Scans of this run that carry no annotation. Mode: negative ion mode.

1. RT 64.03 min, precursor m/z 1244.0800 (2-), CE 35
473.498|6
719.537|5
749.432|5
809.619|5
863.517|13
871.620|14
887.596|5
889.480|7
907.434|9
923.451|26
925.366|5
931.597|4
949.405|18
959.453|5
967.490|100
968.538|9
977.565|13
995.459|41
996.541|8
1009.250|49
1010.365|9
1013.413|34
1014.509|5
1031.818|5
1037.341|7
1051.632|6
1055.422|18
1056.521|6
1093.475|39
1094.572|9
1111.596|4
1183.379|5
1201.467|67
1202.638|13
1970.125|12
1994.635|22

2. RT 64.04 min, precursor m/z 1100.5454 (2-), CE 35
736.259|100
1842.220|25
1927.160|54
1937.483|10
1939.520|70
1961.828|31
1973.812|27
1992.243|11
1998.220|21
1998.920|8

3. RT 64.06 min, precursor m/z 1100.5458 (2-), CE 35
1043.273|60
1813.145|30
1912.734|70
1970.092|48
1977.571|100
1994.731|39
1995.503|64

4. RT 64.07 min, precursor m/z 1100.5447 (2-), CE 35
702.788|14
996.730|12
1064.486|6
1082.360|19
1837.348|55
1867.787|27
1960.081|10
1980.158|100
1984.253|7
1989.627|31
1992.493|9
1997.728|15

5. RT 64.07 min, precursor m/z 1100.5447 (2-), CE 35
632.376|4
971.641|17
1083.289|11
1903.729|7
1940.123|7
1945.393|6
1951.830|3
1958.240|3
1965.089|5
1977.558|18
1982.770|12
1987.630|8
1990.381|100

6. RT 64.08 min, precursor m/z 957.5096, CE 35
323.037|2
409.423|1
425.485|1
437.489|25
439.454|1
469.433|1
481.245|6
497.305|1
525.500|100
527.623|2
571.460|2
597.409|32
615.527|41
633.562|15
685.448|2
723.577|1
733.594|14
751.574|4
777.555|7
794.945|3
795.551|43
796.604|1
895.516|26
913.534|1
921.555|2
939.498|55

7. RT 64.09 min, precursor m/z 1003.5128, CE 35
501.342|96
900.677|85
956.526|100
983.558|33

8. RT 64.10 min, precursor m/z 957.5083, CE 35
323.232|1
409.396|3
425.457|3
437.392|8
455.501|1
457.471|14
459.400|2
461.667|2
481.130|7
499.201|2
525.520|100
553.305|1
597.343|48
615.451|34
633.382|11
733.491|15
751.616|7
777.627|9
795.565|33
894.943|2
895.584|22
913.709|3
939.505|49

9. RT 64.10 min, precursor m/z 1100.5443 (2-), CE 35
1083.962|100
1919.889|31
1930.013|93
1981.361|27
1994.901|27

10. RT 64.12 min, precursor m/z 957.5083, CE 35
383.235|1
409.391|2
425.432|2
437.383|19
438.473|4
455.398|2
457.385|12
458.378|4
481.301|2
499.295|4
525.476|100
526.528|34
553.453|4
554.514|2
597.355|38
598.450|16
615.444|32
616.451|13
633.558|9
733.454|13
734.436|8
751.459|5
752.554|2
777.680|8
778.508|1
795.558|32
796.537|15
895.539|29
896.624|14
913.353|1
939.473|61
940.551|23

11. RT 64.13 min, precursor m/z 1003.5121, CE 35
710.695|27
723.411|15
986.047|100
989.240|51

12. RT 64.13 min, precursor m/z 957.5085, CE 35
323.345|2
393.010|1
425.406|6
437.370|19
438.371|4
455.515|1
458.541|7
472.680|1
525.503|100
526.507|43
527.263|1
597.350|54
598.337|22
615.481|51
616.444|14
633.554|7
634.551|2
652.362|1
733.518|19
734.559|8
751.655|3
752.680|1
777.424|5
778.512|3
795.521|40
796.601|23
895.524|20
896.538|17
913.779|2
914.559|2
921.450|1
939.490|56
940.556|29

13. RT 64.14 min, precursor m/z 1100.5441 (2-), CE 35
376.228|21
525.426|34
786.560|27
958.858|78
959.699|66
971.299|100
998.598|9
1011.769|50
1083.441|41
1243.648|73
1244.527|57
1245.783|61
1367.139|9
1788.953|20
1811.633|26
1825.897|14
1853.856|17
1901.557|6
1915.333|13
1940.117|9
1953.756|13
1966.216|12
1983.857|9
1993.378|11
1995.311|18

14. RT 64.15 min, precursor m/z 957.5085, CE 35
410.448|2
426.391|3
437.414|16
438.435|14
439.446|2
457.488|13
458.434|16
480.981|4
525.447|54
526.497|100
527.516|26
554.469|3
597.400|23
598.364|44
599.459|13
615.461|20
616.491|39
617.496|14
633.458|3
634.545|8
635.725|2
733.716|10
734.565|20
735.536|8
751.549|2
752.612|5
778.554|12
779.565|3
795.723|16
796.504|46
797.558|18
895.533|2
896.519|38
897.601|17
940.479|67
941.584|33

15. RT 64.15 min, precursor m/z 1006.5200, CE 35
591.629|27
602.106|46
618.685|44
620.564|43
668.055|26
681.385|21
724.317|100
743.621|14
844.147|96
897.840|70
976.536|66
987.056|66

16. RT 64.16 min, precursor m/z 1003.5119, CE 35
522.401|41
592.306|42
784.821|100

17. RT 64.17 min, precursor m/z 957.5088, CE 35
409.354|3
425.492|1
437.486|11
438.523|5
455.304|3
457.456|19
458.428|7
481.359|1
499.319|3
525.472|100
526.574|35
553.513|2
571.481|2
597.371|42
598.439|12
615.448|38
616.509|10
633.482|5
634.559|3
733.497|14
734.434|6
751.465|6
777.501|7
778.495|4
795.408|34
796.567|18
880.655|1
895.591|26
896.534|7
913.813|1
939.502|58
940.622|23

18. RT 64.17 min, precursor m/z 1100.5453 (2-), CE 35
333.320|2
741.276|8
776.668|4
837.750|4
939.183|3
957.359|4
958.467|3
971.437|4
1011.384|2
1083.350|4
1245.966|2
1866.437|5
1868.328|9
1926.423|5
1935.162|1
1954.332|2
1963.944|2
1972.155|2
1986.759|8
1992.370|100
1995.370|6
1997.594|1

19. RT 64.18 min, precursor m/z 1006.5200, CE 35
636.358|18
637.760|32
666.748|22
710.580|27
724.160|20
742.391|100
750.641|14
808.631|16
865.386|13
985.861|80
988.553|37

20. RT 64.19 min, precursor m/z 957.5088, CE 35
410.494|3
425.480|2
437.397|12
438.500|16
439.350|3
457.354|17
458.464|26
480.907|3
482.086|4
499.405|4
525.556|57
526.489|100
527.480|33
597.429|24
598.469|46
599.507|10
615.511|20
616.514|47
617.538|18
633.473|4
634.556|11
733.439|7
734.416|29
735.585|6
752.594|9
753.617|3
778.532|10
779.644|2
795.597|9
796.543|55
797.612|20
895.789|2
896.539|47
897.615|14
940.521|98
941.569|40

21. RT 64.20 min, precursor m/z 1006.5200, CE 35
524.394|14
596.227|66
724.453|100
768.523|37
778.807|17
784.614|14
826.759|43
887.483|20
971.688|27
985.985|54
987.075|24

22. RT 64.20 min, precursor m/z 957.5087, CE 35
425.339|3
437.527|8
438.506|17
457.429|17
458.504|25
459.465|4
481.263|3
482.252|3
525.512|52
526.479|98
527.514|30
554.229|3
597.406|22
598.430|48
599.526|18
615.523|16
616.515|53
617.369|12
633.605|4
634.586|6
635.560|5
733.825|11
734.548|30
735.598|10
752.268|3
752.871|3
753.716|2
778.597|8
779.590|9
795.721|10
796.534|42
797.611|17
896.481|40
897.510|21
940.441|100
941.525|39

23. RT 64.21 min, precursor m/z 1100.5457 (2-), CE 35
536.957|17
554.421|12
938.500|10
959.594|32
990.507|31
1009.831|13
1057.599|36
1082.793|27
1083.722|100
1243.753|10
1849.129|7
1906.440|8
1953.495|21
1957.399|39
1973.504|29
1977.608|21
1986.525|10
1989.006|9
1993.814|23
1996.255|19

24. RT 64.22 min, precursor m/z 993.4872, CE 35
847.272|51
867.578|20
916.583|21
922.528|40
949.770|30
957.429|100
974.047|27
975.672|27
983.758|33

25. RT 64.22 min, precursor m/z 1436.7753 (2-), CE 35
702.308|9
877.857|15
1026.525|43
1086.409|13
1094.633|40
1169.740|7
1188.519|27
1248.600|72
1376.837|12
1394.614|39
1453.151|10
1882.993|5
1936.914|32
1940.401|8
1961.198|9
1975.923|7
1990.660|22
1998.310|100

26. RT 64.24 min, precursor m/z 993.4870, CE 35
461.316|39
536.882|26
667.324|24
727.091|53
829.682|30
845.325|29
877.795|44
952.724|29
957.770|100
958.425|22

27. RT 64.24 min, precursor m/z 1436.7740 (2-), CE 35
835.781|11
877.589|26
924.491|43
1094.730|44
1169.964|14
1170.944|13
1206.692|29
1230.555|18
1248.520|100
1250.422|52
1376.484|13
1395.885|13
1418.649|28
1754.663|19
1835.162|11
1861.491|9
1863.464|17
1943.865|14
1950.796|8
1951.750|10
1961.473|59
1978.958|11

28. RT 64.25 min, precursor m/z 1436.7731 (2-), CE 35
587.992|4
1077.344|2
1359.349|4
1857.915|2
1890.054|2
1966.331|100
1967.739|2
1968.969|2
1971.714|2
1983.430|2

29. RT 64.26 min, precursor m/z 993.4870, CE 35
461.502|18
874.736|19
957.583|100
960.090|5

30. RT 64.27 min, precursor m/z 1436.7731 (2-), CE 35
872.852|67
954.504|34
1026.304|31
1075.444|33
1094.113|23
1170.641|55
1182.333|60
1188.879|30
1205.732|30
1230.493|34
1247.648|66
1248.355|20
1290.647|17
1362.849|19
1374.735|21
1390.597|33
1394.314|58
1752.734|50
1924.408|92
1950.420|30
1955.490|19
1958.868|15
1966.689|34
1980.232|100
1995.702|91

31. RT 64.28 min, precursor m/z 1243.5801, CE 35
587.610|4
631.403|4
719.508|7
749.534|4
763.561|4
793.830|4
809.568|8
827.416|9
845.445|6
851.488|10
863.464|12
871.490|16
881.493|3
889.479|4
905.327|4
907.379|11
923.551|30
925.505|7
949.417|11
959.585|9
965.396|7
967.528|100
977.534|13
991.316|4
995.625|29
1009.344|39
1013.495|43
1031.640|11
1037.294|9
1051.201|5
1055.498|12
1073.459|6
1093.578|33
1159.602|3
1183.624|9
1201.500|63

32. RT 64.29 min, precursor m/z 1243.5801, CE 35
749.486|7
763.717|7
809.531|11
851.396|11
852.416|10
863.426|15
870.955|9
871.655|17
889.415|9
907.406|15
923.514|31
924.450|16
925.389|11
949.353|13
959.663|10
966.884|13
967.490|100
968.545|49
977.569|15
995.544|44
996.446|29
1009.413|66
1010.371|21
1013.458|41
1014.662|19
1031.538|13
1037.584|9
1051.343|11
1055.512|28
1056.561|13
1073.485|7
1093.469|41
1094.496|20
1184.599|7
1201.471|65
1202.614|53

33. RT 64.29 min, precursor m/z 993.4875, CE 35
711.510|5
727.740|33
751.424|6
913.596|13
955.300|8
957.298|100
957.930|58
983.026|9

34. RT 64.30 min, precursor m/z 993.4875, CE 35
469.295|11
667.725|20
914.244|37
956.998|20
957.675|63
958.648|100
960.434|15
975.786|32

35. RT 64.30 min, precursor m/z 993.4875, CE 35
529.444|5
537.343|16
569.391|4
583.199|3
587.501|6
653.312|17
671.490|9
717.462|11
719.253|7
725.292|5
737.773|9
749.361|4
815.419|13
832.968|16
833.636|55
841.571|6
845.376|4
863.675|8
921.517|2
957.569|30
958.699|100
959.573|27
979.565|7
981.615|11

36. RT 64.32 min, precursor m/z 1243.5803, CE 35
587.400|7
631.524|3
719.335|7
749.508|8
763.398|5
809.633|7
827.529|12
845.618|6
851.367|8
863.283|12
869.521|8
871.613|17
881.459|3
889.473|9
905.452|6
907.380|19
923.603|28
925.539|9
949.374|14
959.517|6
965.480|5
967.465|100
977.442|14
995.446|46
1009.321|51
1013.519|44
1019.345|3
1031.511|13
1037.414|8
1051.437|11
1055.460|23
1073.403|9
1093.404|33
1159.520|8
1183.617|8
1201.577|81

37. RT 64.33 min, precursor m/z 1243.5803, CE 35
719.649|9
809.580|7
845.661|7
851.581|8
863.386|22
871.414|16
872.422|17
905.374|7
907.505|7
923.431|36
924.464|14
925.803|9
949.396|16
960.515|7
967.373|100
968.404|62
977.682|13
978.593|8
995.490|41
996.598|24
1009.364|50
1010.401|21
1013.503|45
1014.407|23
1031.534|10
1032.555|10
1037.558|11
1051.352|14
1052.461|7
1055.477|27
1056.681|12
1093.516|39
1094.512|18
1183.500|12
1201.572|74
1202.574|35

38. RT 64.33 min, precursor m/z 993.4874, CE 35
848.676|14
948.652|22
956.458|4
957.346|11
958.658|100

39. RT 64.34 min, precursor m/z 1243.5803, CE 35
852.223|15
864.587|17
906.233|9
907.520|12
923.726|11
924.507|25
925.576|13
926.772|9
950.369|25
960.546|12
966.830|16
967.913|56
968.552|100
969.486|40
978.711|15
995.487|17
996.530|50
997.492|15
1009.312|23
1010.348|60
1011.342|20
1013.948|16
1014.583|46
1015.524|12
1032.843|13
1038.207|30
1052.153|11
1056.615|30
1057.600|15
1093.800|11
1094.525|61
1095.609|13
1184.495|10
1201.989|17
1202.666|76
1203.670|38

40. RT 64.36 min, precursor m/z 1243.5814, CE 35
587.471|3
719.398|8
749.577|8
763.495|4
809.412|8
827.470|6
845.555|5
851.222|8
863.457|13
871.585|15
881.620|6
889.386|6
905.595|7
907.506|10
923.575|27
925.543|8
949.461|11
959.583|13
965.335|6
967.526|100
977.450|13
991.476|4
995.573|42
1009.389|47
1013.543|48
1021.584|4
1031.610|14
1037.551|6
1051.229|8
1055.511|31
1073.661|7
1093.445|37
1111.606|5
1159.510|4
1183.639|7
1201.483|71

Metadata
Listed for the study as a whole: food metagenome, blank sample
Acquired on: LTQ-FT (Thermo Fisher Scientific)
Run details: organism: food metagenome; food: Tofu
Title: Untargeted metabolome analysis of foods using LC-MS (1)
